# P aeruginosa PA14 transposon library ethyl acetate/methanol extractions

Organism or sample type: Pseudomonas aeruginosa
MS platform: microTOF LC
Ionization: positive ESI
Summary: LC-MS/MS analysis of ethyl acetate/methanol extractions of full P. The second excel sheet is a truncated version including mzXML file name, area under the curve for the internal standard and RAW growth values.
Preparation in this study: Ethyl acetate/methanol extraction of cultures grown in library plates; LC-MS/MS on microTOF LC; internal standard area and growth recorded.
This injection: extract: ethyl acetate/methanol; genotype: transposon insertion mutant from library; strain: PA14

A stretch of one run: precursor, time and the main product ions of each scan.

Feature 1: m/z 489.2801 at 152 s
msms = [(86.095, 14), (120.083, 38), (154.077, 21), (199.107, 17), (211.147, 17), (217.135, 20), (229.152, 38), (233.129, 18), (245.130, 100), (263.139, 25)]

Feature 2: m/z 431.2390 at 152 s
msms = [(70.068, 18), (120.085, 15), (141.106, 37), (169.100, 100), (216.121, 18), (217.137, 24), (229.157, 17), (244.167, 15), (245.139, 45), (263.140, 39)]

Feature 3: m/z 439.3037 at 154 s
msms = [(70.067, 9), (86.098, 5), (98.062, 4), (183.152, 38), (184.155, 3), (211.148, 25), (229.158, 100), (230.162, 12), (326.212, 75), (327.214, 12)]

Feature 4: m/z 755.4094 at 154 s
msms = [(184.111, 11), (195.076, 6), (212.106, 64), (213.110, 6), (229.158, 100), (230.162, 15), (343.197, 7), (440.251, 67), (441.257, 8), (527.249, 6)]

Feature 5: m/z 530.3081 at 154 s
msms = [(120.081, 11), (127.085, 11), (155.085, 25), (217.137, 8), (229.157, 100), (230.161, 15), (245.137, 10), (284.138, 6), (286.182, 11), (383.231, 10)]

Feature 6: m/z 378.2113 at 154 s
msms = [(70.068, 18), (86.098, 26), (157.063, 45), (167.080, 56), (183.145, 27), (184.112, 29), (212.106, 45), (229.156, 100), (263.136, 30), (309.150, 28)]

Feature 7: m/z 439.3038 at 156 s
msms = [(70.065, 10), (86.099, 10), (183.152, 53), (184.153, 7), (211.147, 48), (212.151, 7), (229.158, 100), (230.161, 11), (326.210, 73), (327.212, 11)]

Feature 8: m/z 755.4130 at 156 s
msms = [(167.084, 9), (184.111, 12), (212.106, 76), (229.158, 100), (230.159, 17), (309.151, 8), (413.204, 9), (440.253, 90), (441.253, 16), (527.246, 9)]

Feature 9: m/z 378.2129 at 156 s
msms = [(70.065, 32), (86.097, 30), (157.064, 35), (167.085, 62), (175.072, 31), (184.111, 41), (195.079, 30), (203.069, 38), (212.107, 32), (229.154, 100)]

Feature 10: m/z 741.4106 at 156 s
msms = [(155.083, 36), (183.153, 34), (217.136, 29), (230.117, 100), (245.130, 34), (302.153, 27), (337.224, 61), (365.219, 38), (484.292, 48), (512.286, 79)]

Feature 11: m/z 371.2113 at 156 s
msms = [(120.084, 30), (155.083, 100), (183.153, 66), (213.089, 39), (233.089, 23), (240.172, 34), (245.129, 29), (252.142, 22), (302.155, 25), (337.222, 32)]

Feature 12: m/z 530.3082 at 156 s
msms = [(127.087, 13), (155.082, 37), (217.133, 10), (229.158, 100), (230.159, 20), (256.151, 9), (274.167, 6), (284.133, 11), (286.181, 13), (383.232, 22)]
